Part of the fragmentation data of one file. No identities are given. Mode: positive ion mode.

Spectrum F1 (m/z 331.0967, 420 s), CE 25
60.0804 : 46%; 84.9593 : 28%; 102.9699 : 9%; 244.0279 : 100%; 246.0435 : 12%; 262.0385 : 58%; 272.0228 : 89%; 290.0334 : 57%; 308.8999 : 21%; 331.0946 : 10%

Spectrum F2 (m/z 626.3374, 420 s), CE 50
154.0862 : 33%; 321.1420 : 24%; 328.1846 : 23%; 364.1843 : 25%; 370.2424 : 55%; 424.2530 : 27%; 455.2475 : 13%; 498.2898 : 100%; 499.2928 : 12%; 626.3375 : 32%

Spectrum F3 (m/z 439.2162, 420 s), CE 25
72.0810 : 2%; 129.1024 : 2%; 184.0735 : 1%; 225.1210 : 24%; 237.0847 : 3%; 326.1322 : 29%; 327.1357 : 2%; 398.0636 : 4%; 416.0742 : 2%; 439.2161 : 100%

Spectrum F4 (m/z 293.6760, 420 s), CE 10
172.0969 : 8%; 221.1390 : 14%; 230.1443 : 78%; 231.1470 : 2%; 251.9591 : 2%; 269.9697 : 2%; 285.1735 : 4%; 293.6761 : 100%

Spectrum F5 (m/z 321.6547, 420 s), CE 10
321.6548 : 100%

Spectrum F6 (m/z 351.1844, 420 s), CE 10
70.0653 : 50%; 136.0758 : 54%; 182.0812 : 42%; 239.1139 : 5%; 261.1490 : 7%; 279.1340 : 100%; 280.1374 : 13%; 328.1817 : 14%; 328.6830 : 5%; 351.1844 : 84%

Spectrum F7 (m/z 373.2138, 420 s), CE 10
143.1180 : 73%; 148.0605 : 7%; 171.1128 : 100%; 172.1163 : 7%; 258.1448 : 14%; 288.1610 : 10%; 311.1712 : 7%; 364.2084 : 58%; 364.7099 : 19%; 373.2137 : 47%

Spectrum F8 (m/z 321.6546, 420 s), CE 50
148.0757 : 17%; 153.1023 : 16%; 154.0863 : 100%; 157.0811 : 28%; 163.0811 : 59%; 172.0864 : 26%; 172.0969 : 27%; 184.0282 : 26%; 185.0942 : 28%; 227.0705 : 29%

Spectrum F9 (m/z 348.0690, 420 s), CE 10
172.0361 : 8%; 275.8884 : 1%; 279.9250 : 1%; 302.9006 : 1%; 306.8727 : 1%; 306.9912 : 1%; 325.0011 : 1%; 325.0206 : 1%; 325.8707 : 1%; 348.0688 : 100%

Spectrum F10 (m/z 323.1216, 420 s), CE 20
62.9819 : 8%; 135.0028 : 3%; 152.0317 : 2%; 169.0582 : 2%; 195.0626 : 2%; 277.0957 : 20%; 278.0993 : 3%; 306.0944 : 10%; 318.9316 : 2%; 323.1213 : 100%

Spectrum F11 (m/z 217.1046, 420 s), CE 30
56.9647 : 2%; 72.0807 : 2%; 74.0236 : 2%; 84.9597 : 2%; 114.9715 : 4%; 131.0016 : 2%; 144.0808 : 42%; 149.0121 : 3%; 171.0915 : 2%; 217.1047 : 100%

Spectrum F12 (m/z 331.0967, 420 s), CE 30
60.0806 : 39%; 84.9595 : 68%; 102.9700 : 21%; 120.9805 : 14%; 244.0279 : 100%; 246.0437 : 12%; 262.0385 : 58%; 272.0228 : 35%; 290.0335 : 24%; 308.9000 : 13%

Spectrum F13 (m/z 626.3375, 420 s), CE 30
154.0862 : 4%; 172.0967 : 2%; 197.1281 : 1%; 215.1386 : 2%; 328.1839 : 1%; 438.2204 : 1%; 498.2893 : 8%; 499.2931 : 1%; 626.3371 : 100%

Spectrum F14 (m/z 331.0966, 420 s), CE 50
56.9645 : 10%; 60.0805 : 12%; 84.9594 : 100%; 102.9700 : 32%; 120.9806 : 20%; 216.0330 : 13%; 218.9045 : 8%; 234.0435 : 13%; 244.0279 : 6%; 262.0385 : 4%

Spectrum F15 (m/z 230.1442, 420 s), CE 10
154.0863 : 3%; 158.1092 : 1%; 172.0969 : 18%; 173.1003 : 1%; 197.1285 : 2%; 221.1391 : 12%; 230.1443 : 100%

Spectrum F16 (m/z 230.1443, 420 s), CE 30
99.0679 : 8%; 110.0601 : 5%; 110.0965 : 15%; 118.0863 : 15%; 126.0914 : 5%; 154.0862 : 100%; 155.0896 : 6%; 172.0968 : 30%; 197.1285 : 52%; 198.1321 : 4%

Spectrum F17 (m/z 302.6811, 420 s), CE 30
118.0863 : 7%; 154.0863 : 79%; 158.1091 : 9%; 172.0969 : 100%; 173.1002 : 6%; 197.1285 : 37%; 221.1391 : 19%; 230.1443 : 22%; 270.1813 : 25%; 288.1918 : 35%

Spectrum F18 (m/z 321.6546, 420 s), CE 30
154.0862 : 29%; 172.0865 : 11%; 172.0968 : 45%; 185.0941 : 11%; 212.0994 : 15%; 219.1073 : 8%; 236.1100 : 16%; 249.1177 : 100%; 258.1326 : 24%; 321.6547 : 60%

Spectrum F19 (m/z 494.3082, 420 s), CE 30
154.0861 : 72%; 171.1127 : 14%; 172.0967 : 100%; 263.1601 : 30%; 342.2022 : 84%; 363.2313 : 21%; 367.2337 : 14%; 400.2496 : 16%; 433.2657 : 23%; 494.3076 : 26%

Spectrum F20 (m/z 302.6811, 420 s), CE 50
82.0652 : 9%; 99.0680 : 8%; 110.0602 : 8%; 110.0965 : 13%; 118.0863 : 14%; 126.0914 : 9%; 154.0863 : 100%; 155.0896 : 6%; 172.0969 : 16%; 197.1286 : 28%

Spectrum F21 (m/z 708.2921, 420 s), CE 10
708.2913 : 100%; 708.6256 : 97%

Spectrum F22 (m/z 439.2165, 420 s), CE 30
129.1024 : 4%; 166.0112 : 4%; 225.1211 : 60%; 237.0847 : 10%; 255.0953 : 7%; 326.1322 : 99%; 327.1358 : 9%; 340.1478 : 4%; 398.0638 : 6%; 439.2161 : 100%

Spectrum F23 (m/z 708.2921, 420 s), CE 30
84.0782 : 16%; 102.0524 : 6%; 110.0688 : 31%; 129.0998 : 100%; 207.0954 : 7%; 223.1056 : 35%; 316.1118 : 8%; 510.2370 : 10%; 624.9270 : 8%; 625.2608 : 9%

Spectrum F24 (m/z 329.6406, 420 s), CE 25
154.0861 : 17%; 171.1128 : 5%; 172.0967 : 40%; 193.0804 : 5%; 215.1387 : 5%; 220.0858 : 4%; 248.0981 : 5%; 256.1063 : 3%; 257.1038 : 100%; 258.1042 : 21%

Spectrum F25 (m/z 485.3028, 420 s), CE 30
154.0863 : 96%; 171.1128 : 21%; 172.0968 : 100%; 197.1285 : 15%; 263.1598 : 19%; 342.2016 : 34%; 354.2255 : 21%; 391.2446 : 22%; 415.2550 : 15%; 485.3027 : 47%

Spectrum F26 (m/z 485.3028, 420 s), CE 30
154.0861 : 65%; 171.1125 : 17%; 172.0967 : 100%; 263.1601 : 35%; 342.2024 : 10%; 354.2259 : 87%; 354.7275 : 32%; 399.7575 : 41%; 400.2598 : 16%; 485.3032 : 25%

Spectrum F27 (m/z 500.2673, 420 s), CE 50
70.0288 : 15%; 70.0652 : 15%; 84.0808 : 22%; 86.0965 : 24%; 110.0713 : 35%; 120.0808 : 34%; 129.1023 : 17%; 154.0863 : 100%; 172.0969 : 29%; 197.1286 : 35%

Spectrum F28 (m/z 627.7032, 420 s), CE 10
627.2956 : 1%; 627.7035 : 60%; 627.9040 : 100%; 628.1043 : 96%

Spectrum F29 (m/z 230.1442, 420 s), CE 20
110.0965 : 6%; 118.0863 : 9%; 135.1128 : 7%; 154.0863 : 84%; 158.1091 : 10%; 172.0969 : 100%; 173.1003 : 6%; 197.1286 : 53%; 221.1390 : 14%; 230.1443 : 12%

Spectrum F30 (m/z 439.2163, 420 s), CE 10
120.0653 : 1%; 393.2901 : 1%; 398.0635 : 3%; 399.0666 : 1%; 416.0742 : 1%; 439.2159 : 100%

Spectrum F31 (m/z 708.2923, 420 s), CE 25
110.0689 : 11%; 129.0999 : 62%; 223.1057 : 22%; 624.9256 : 23%; 625.2605 : 23%; 625.5930 : 11%; 702.2882 : 18%; 702.6212 : 19%; 702.9568 : 13%; 708.2916 : 100%

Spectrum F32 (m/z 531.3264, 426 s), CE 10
531.3264 : 100%; 531.6649 : 1%

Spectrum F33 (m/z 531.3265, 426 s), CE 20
154.0862 : 1%; 172.0968 : 4%; 263.1601 : 3%; 342.2022 : 20%; 343.2057 : 2%; 400.2496 : 1%; 433.2655 : 7%; 434.2691 : 1%; 445.7823 : 2%; 531.3263 : 100%

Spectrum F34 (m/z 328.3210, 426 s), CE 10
72.0807 : 1%; 328.3209 : 100%

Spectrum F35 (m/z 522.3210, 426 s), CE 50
110.0965 : 4%; 118.0863 : 4%; 153.1022 : 5%; 154.0862 : 100%; 155.0895 : 7%; 171.1128 : 9%; 172.0967 : 27%; 196.1444 : 11%; 197.1284 : 17%; 214.1550 : 4%

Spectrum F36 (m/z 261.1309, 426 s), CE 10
261.1308 : 100%

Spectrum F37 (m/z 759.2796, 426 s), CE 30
87.0553 : 14%; 88.0393 : 15%; 184.0733 : 91%; 197.0920 : 100%; 226.0822 : 21%; 230.0770 : 16%; 244.0927 : 25%; 312.1189 : 38%; 381.1403 : 21%; 426.1616 : 17%

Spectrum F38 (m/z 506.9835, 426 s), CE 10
505.9919 : 1%; 506.0693 : 1%; 506.3225 : 4%; 506.4926 : 8%; 506.6551 : 2%; 506.8252 : 8%; 506.9832 : 84%; 507.3188 : 100%

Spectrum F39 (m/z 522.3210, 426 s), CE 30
154.0861 : 69%; 171.1127 : 20%; 172.0967 : 100%; 263.1602 : 26%; 342.2021 : 24%; 391.2445 : 27%; 415.2552 : 17%; 436.7763 : 18%; 503.5018 : 22%; 522.3209 : 35%

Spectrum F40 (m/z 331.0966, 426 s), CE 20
60.0800 : 35%; 244.0278 : 45%; 248.9002 : 8%; 254.8882 : 5%; 262.0384 : 22%; 272.0228 : 100%; 273.0262 : 7%; 290.0334 : 57%; 308.8997 : 19%; 331.0958 : 44%

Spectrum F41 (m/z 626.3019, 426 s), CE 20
388.1828 : 33%; 398.2035 : 33%; 416.2139 : 39%; 451.2299 : 23%; 459.2561 : 25%; 469.2404 : 97%; 487.2510 : 93%; 569.2314 : 100%; 617.2964 : 32%; 626.3017 : 93%

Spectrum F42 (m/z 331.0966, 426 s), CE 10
60.0799 : 4%; 266.9097 : 1%; 272.0227 : 8%; 284.9361 : 1%; 289.9266 : 2%; 290.0333 : 6%; 290.9216 : 2%; 308.8991 : 7%; 313.2733 : 2%; 331.0962 : 100%

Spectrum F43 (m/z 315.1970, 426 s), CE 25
154.0862 : 26%; 171.1128 : 3%; 172.0968 : 19%; 184.1205 : 4%; 196.1444 : 7%; 197.1285 : 3%; 214.1550 : 11%; 221.1389 : 100%; 245.1495 : 12%; 306.1917 : 4%

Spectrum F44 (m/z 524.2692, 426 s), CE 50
153.1022 : 3%; 154.0862 : 33%; 155.0895 : 3%; 171.1128 : 3%; 172.0967 : 5%; 197.1285 : 7%; 335.1691 : 3%; 407.2262 : 3%; 506.2588 : 11%; 524.2690 : 100%

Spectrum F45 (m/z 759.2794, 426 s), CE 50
70.0286 : 18%; 84.0442 : 24%; 86.0963 : 15%; 87.0551 : 13%; 88.0392 : 27%; 127.0864 : 48%; 155.0811 : 11%; 184.0731 : 22%; 185.0554 : 12%; 197.0918 : 100%

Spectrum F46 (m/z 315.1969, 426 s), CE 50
82.0652 : 8%; 99.0679 : 15%; 110.0965 : 13%; 118.0862 : 23%; 126.0914 : 7%; 153.1023 : 10%; 154.0862 : 100%; 172.0968 : 9%; 196.1444 : 20%; 197.1284 : 32%

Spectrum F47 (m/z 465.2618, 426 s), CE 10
465.2615 : 100%

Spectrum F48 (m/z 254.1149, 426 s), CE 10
253.2529 : 1%; 254.1149 : 100%

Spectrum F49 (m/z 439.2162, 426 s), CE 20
72.0808 : 1%; 104.1069 : 1%; 120.0655 : 1%; 129.1021 : 1%; 225.1209 : 8%; 326.1322 : 5%; 397.2093 : 2%; 398.0630 : 3%; 416.0734 : 2%; 439.2160 : 100%

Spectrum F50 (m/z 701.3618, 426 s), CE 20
184.0733 : 3%; 239.1140 : 18%; 279.1340 : 10%; 350.1845 : 10%; 352.1978 : 35%; 353.2003 : 3%; 423.2349 : 100%; 424.2379 : 11%; 463.2542 : 2%; 701.3609 : 39%

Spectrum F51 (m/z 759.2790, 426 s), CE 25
184.0732 : 100%; 197.0920 : 49%; 226.0821 : 17%; 230.0770 : 14%; 241.0817 : 13%; 244.0926 : 46%; 312.1188 : 35%; 381.1402 : 17%; 426.1617 : 39%; 555.2044 : 27%

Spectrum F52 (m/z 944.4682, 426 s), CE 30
141.0648 : 17%; 147.0753 : 24%; 169.0960 : 19%; 230.1124 : 24%; 248.1230 : 73%; 270.1438 : 39%; 365.1812 : 29%; 383.1914 : 18%; 398.2024 : 35%; 416.2130 : 100%

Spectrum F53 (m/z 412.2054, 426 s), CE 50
82.0651 : 6%; 110.0964 : 5%; 153.1021 : 6%; 154.0862 : 53%; 172.0968 : 6%; 196.1441 : 5%; 197.1283 : 10%; 210.1212 : 14%; 338.1684 : 31%; 412.2052 : 100%

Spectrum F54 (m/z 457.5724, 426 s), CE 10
225.1232 : 14%; 276.1666 : 33%; 354.1651 : 20%; 389.2504 : 31%; 422.2194 : 55%; 422.7212 : 18%; 445.8949 : 25%; 446.2276 : 20%; 451.9027 : 100%; 452.2373 : 32%

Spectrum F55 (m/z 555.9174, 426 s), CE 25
86.0941 : 11%; 110.0690 : 16%; 156.0747 : 15%; 479.2320 : 11%; 479.5666 : 7%; 481.2082 : 8%; 495.2059 : 13%; 549.9133 : 11%; 550.2461 : 13%; 555.9166 : 100%

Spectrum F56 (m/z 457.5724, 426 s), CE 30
70.0649 : 82%; 84.0442 : 51%; 86.0962 : 78%; 102.0548 : 71%; 175.1187 : 44%; 197.1283 : 100%; 215.1389 : 48%; 269.1244 : 19%; 276.1664 : 91%; 389.2506 : 44%

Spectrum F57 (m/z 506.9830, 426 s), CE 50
110.0964 : 5%; 118.0862 : 5%; 153.1022 : 5%; 154.0862 : 100%; 155.0895 : 7%; 171.1127 : 9%; 172.0968 : 32%; 196.1445 : 9%; 197.1284 : 25%; 270.1813 : 6%

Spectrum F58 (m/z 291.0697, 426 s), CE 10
178.2278 : 1%; 222.8791 : 1%; 227.0711 : 41%; 228.0781 : 3%; 248.9004 : 2%; 249.0280 : 2%; 262.9271 : 2%; 266.9107 : 1%; 267.0383 : 1%; 291.0693 : 100%

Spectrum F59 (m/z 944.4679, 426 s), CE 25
80.9459 : 5%; 230.1121 : 6%; 248.1223 : 19%; 270.1432 : 13%; 365.1805 : 10%; 383.1911 : 8%; 398.2021 : 18%; 416.2128 : 100%; 417.2155 : 6%; 511.2489 : 8%

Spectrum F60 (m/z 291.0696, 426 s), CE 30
84.9597 : 14%; 110.0339 : 20%; 141.0344 : 68%; 163.0729 : 26%; 164.0808 : 100%; 164.9207 : 12%; 201.0799 : 15%; 219.0904 : 10%; 227.0711 : 92%; 273.1232 : 24%

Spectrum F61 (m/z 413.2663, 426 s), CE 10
413.2660 : 100%

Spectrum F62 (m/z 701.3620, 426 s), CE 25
184.0736 : 6%; 239.1141 : 66%; 279.1336 : 24%; 350.1831 : 37%; 352.1979 : 91%; 353.2015 : 9%; 395.2402 : 7%; 423.2350 : 100%; 424.2382 : 11%; 701.3594 : 10%

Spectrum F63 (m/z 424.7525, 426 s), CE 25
154.0862 : 29%; 171.1127 : 12%; 172.0967 : 75%; 189.1232 : 5%; 215.1388 : 5%; 343.2097 : 15%; 352.2151 : 100%; 352.7170 : 31%; 360.7290 : 7%; 415.7485 : 7%

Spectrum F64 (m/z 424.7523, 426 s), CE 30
154.0861 : 58%; 171.1128 : 14%; 172.0967 : 100%; 173.1001 : 6%; 197.1283 : 12%; 215.1390 : 4%; 343.2096 : 7%; 352.2151 : 47%; 352.7170 : 11%; 362.2293 : 4%

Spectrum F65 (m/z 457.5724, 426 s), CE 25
70.0650 : 56%; 84.0443 : 29%; 86.0963 : 52%; 102.0549 : 63%; 175.1189 : 26%; 197.1284 : 100%; 215.1390 : 44%; 225.1234 : 19%; 276.1666 : 92%; 389.2505 : 65%

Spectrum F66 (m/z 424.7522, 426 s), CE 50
110.0601 : 5%; 110.0966 : 5%; 148.0969 : 6%; 153.1021 : 6%; 154.0862 : 100%; 155.0896 : 6%; 171.1130 : 6%; 172.0968 : 43%; 196.1445 : 7%; 197.1285 : 20%

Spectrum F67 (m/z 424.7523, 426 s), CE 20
154.0863 : 10%; 172.0968 : 47%; 342.2019 : 6%; 343.2099 : 13%; 352.2151 : 100%; 352.7166 : 38%; 360.7281 : 7%; 415.7464 : 31%; 416.2480 : 12%; 424.7520 : 41%

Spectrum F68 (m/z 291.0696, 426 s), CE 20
141.0344 : 8%; 163.0729 : 7%; 164.0808 : 16%; 164.9206 : 3%; 201.0793 : 2%; 227.0711 : 100%; 228.0786 : 12%; 248.9004 : 2%; 266.9108 : 2%; 291.0692 : 15%

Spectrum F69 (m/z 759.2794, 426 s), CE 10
184.0736 : 14%; 334.1248 : 8%; 555.2044 : 100%; 556.2072 : 15%; 667.2198 : 9%; 684.2469 : 91%; 685.2500 : 21%; 741.2694 : 10%; 742.2524 : 19%; 759.2792 : 66%

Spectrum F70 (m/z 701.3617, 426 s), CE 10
148.3656 : 2%; 148.3873 : 2%; 352.1974 : 1%; 423.2351 : 6%; 701.3612 : 100%

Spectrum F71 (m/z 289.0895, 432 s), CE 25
90.9767 : 4%; 166.8666 : 1%; 173.0122 : 1%; 177.0070 : 1%; 189.0069 : 1%; 231.0839 : 9%; 237.9083 : 2%; 243.9143 : 1%; 255.9191 : 1%; 289.0893 : 100%

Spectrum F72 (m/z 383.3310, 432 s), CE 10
271.1536 : 1%; 284.8696 : 1%; 360.2486 : 1%; 383.3307 : 100%

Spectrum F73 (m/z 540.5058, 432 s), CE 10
156.0756 : 1%; 308.1583 : 1%; 540.5058 : 100%

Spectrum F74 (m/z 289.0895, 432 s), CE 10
90.9767 : 1%; 220.9346 : 2%; 247.0126 : 1%; 248.9008 : 1%; 249.0285 : 1%; 265.0229 : 1%; 265.9032 : 2%; 266.9110 : 1%; 266.9461 : 1%; 289.0893 : 100%

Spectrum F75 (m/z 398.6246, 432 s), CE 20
102.0542 : 12%; 325.0978 : 42%; 326.0910 : 8%; 334.1031 : 100%; 335.1163 : 6%; 353.1267 : 7%; 376.1176 : 16%; 381.1065 : 9%; 381.3147 : 7%; 390.1126 : 24%

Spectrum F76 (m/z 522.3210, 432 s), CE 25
154.0862 : 18%; 171.1127 : 10%; 172.0968 : 50%; 263.1600 : 27%; 342.2022 : 13%; 391.2445 : 18%; 415.2549 : 19%; 436.7761 : 20%; 503.5013 : 16%; 522.3212 : 100%

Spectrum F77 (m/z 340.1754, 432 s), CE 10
80.9473 : 1%; 258.9435 : 2%; 275.9237 : 1%; 276.9542 : 10%; 294.9648 : 5%; 298.8775 : 2%; 298.9361 : 1%; 316.8879 : 2%; 316.9849 : 2%; 340.1753 : 100%

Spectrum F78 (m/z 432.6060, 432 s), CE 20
86.0959 : 100%; 88.0388 : 10%; 110.0708 : 18%; 156.0763 : 35%; 185.0553 : 11%; 201.1230 : 12%; 203.0659 : 11%; 229.1180 : 10%; 231.0608 : 13%; 308.1588 : 17%

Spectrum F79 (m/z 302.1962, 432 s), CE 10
130.0645 : 1%; 237.9081 : 3%; 243.1227 : 1%; 255.9187 : 1%; 256.8818 : 1%; 260.9234 : 1%; 274.9056 : 1%; 275.0084 : 1%; 278.9004 : 1%; 302.1960 : 100%

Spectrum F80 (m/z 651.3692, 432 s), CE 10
651.3690 : 100%

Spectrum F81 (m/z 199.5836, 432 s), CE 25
114.9716 : 58%; 145.0670 : 81%; 153.1023 : 46%; 154.0863 : 74%; 156.0731 : 34%; 169.0670 : 45%; 172.0969 : 29%; 184.0282 : 100%; 191.0800 : 39%; 197.1287 : 29%

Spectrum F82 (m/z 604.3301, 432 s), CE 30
86.0967 : 55%; 173.1286 : 98%; 201.1235 : 100%; 240.1344 : 76%; 258.1449 : 77%; 327.1663 : 53%; 329.1819 : 36%; 345.1767 : 31%; 422.2398 : 25%; 440.2501 : 27%

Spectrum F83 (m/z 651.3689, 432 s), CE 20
172.0962 : 1%; 184.0730 : 1%; 215.1389 : 1%; 651.3687 : 100%

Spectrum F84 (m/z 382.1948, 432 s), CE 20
254.1479 : 1%; 382.1950 : 100%

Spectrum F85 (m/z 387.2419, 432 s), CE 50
110.0965 : 6%; 118.0862 : 8%; 126.0913 : 4%; 153.1022 : 10%; 154.0862 : 100%; 155.0895 : 8%; 171.1127 : 19%; 172.0967 : 10%; 196.1444 : 10%; 197.1285 : 23%

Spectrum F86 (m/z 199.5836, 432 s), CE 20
114.9716 : 87%; 145.0670 : 69%; 154.0863 : 46%; 156.0732 : 51%; 158.9614 : 47%; 169.0670 : 37%; 172.0969 : 30%; 178.0722 : 37%; 184.0283 : 61%; 191.0800 : 100%

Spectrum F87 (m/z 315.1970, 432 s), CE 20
154.0862 : 14%; 172.0968 : 20%; 214.1551 : 6%; 221.1390 : 100%; 222.1418 : 3%; 232.9282 : 3%; 245.1495 : 10%; 306.1918 : 19%; 306.6939 : 5%; 315.1962 : 14%

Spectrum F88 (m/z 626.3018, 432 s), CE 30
72.0811 : 24%; 156.0770 : 13%; 157.0974 : 12%; 270.1198 : 16%; 299.1351 : 14%; 370.1722 : 21%; 388.1827 : 15%; 469.2405 : 18%; 569.2313 : 100%; 570.2341 : 21%

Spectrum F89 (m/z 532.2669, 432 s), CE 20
102.0551 : 36%; 106.0501 : 56%; 217.0819 : 100%; 235.0925 : 64%; 258.1084 : 28%; 345.1404 : 17%; 363.1509 : 29%; 428.2501 : 35%; 479.7455 : 19%; 515.2825 : 18%

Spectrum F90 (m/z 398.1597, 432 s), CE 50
184.0281 : 22%; 209.0598 : 24%; 210.0438 : 30%; 227.0704 : 100%; 228.0544 : 40%; 245.0809 : 25%; 253.0859 : 15%; 296.0917 : 21%; 362.1388 : 20%; 380.1493 : 26%

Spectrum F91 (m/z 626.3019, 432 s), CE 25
72.0812 : 17%; 258.1450 : 17%; 370.1722 : 23%; 388.1827 : 29%; 398.2035 : 21%; 451.2298 : 17%; 469.2404 : 51%; 487.2510 : 25%; 569.2313 : 100%; 570.2342 : 21%

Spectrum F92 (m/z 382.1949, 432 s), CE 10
382.1950 : 100%

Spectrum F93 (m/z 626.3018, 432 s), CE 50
70.0655 : 100%; 72.0811 : 82%; 74.0604 : 26%; 110.0716 : 79%; 156.0770 : 67%; 157.0974 : 29%; 159.0766 : 32%; 169.1338 : 32%; 171.0766 : 28%; 210.0875 : 28%

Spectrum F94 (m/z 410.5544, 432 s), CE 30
84.0810 : 85%; 86.0967 : 42%; 90.0551 : 100%; 102.0551 : 15%; 110.0714 : 9%; 129.1024 : 36%; 147.0765 : 38%; 211.1189 : 13%; 217.0819 : 12%; 228.1456 : 10%

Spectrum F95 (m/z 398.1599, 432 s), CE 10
398.1604 : 100%

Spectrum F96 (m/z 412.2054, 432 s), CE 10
411.2582 : 1%; 411.5842 : 2%; 411.9186 : 1%; 412.2054 : 100%

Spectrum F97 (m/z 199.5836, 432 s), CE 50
56.9649 : 82%; 114.0388 : 26%; 123.0441 : 38%; 130.0520 : 22%; 153.1023 : 32%; 154.0863 : 41%; 166.0176 : 43%; 183.0442 : 31%; 184.0282 : 100%; 197.0599 : 23%

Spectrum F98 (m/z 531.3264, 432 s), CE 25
154.0862 : 16%; 172.0968 : 61%; 263.1601 : 57%; 342.2022 : 77%; 400.2497 : 30%; 433.2656 : 31%; 445.7814 : 29%; 446.2829 : 11%; 458.2972 : 11%; 531.3263 : 100%

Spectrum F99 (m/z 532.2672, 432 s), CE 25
72.0811 : 37%; 84.0447 : 19%; 101.0712 : 31%; 102.0552 : 42%; 106.0501 : 60%; 217.0820 : 100%; 235.0926 : 31%; 258.1086 : 27%; 345.1405 : 20%; 428.2503 : 20%

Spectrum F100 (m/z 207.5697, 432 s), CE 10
101.0598 : 19%; 111.0442 : 29%; 125.9864 : 100%; 129.0547 : 21%; 143.9969 : 59%; 166.0177 : 15%; 184.0282 : 49%; 184.9694 : 16%; 192.0607 : 47%; 199.0660 : 87%

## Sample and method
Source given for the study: Homo sapiens
Title: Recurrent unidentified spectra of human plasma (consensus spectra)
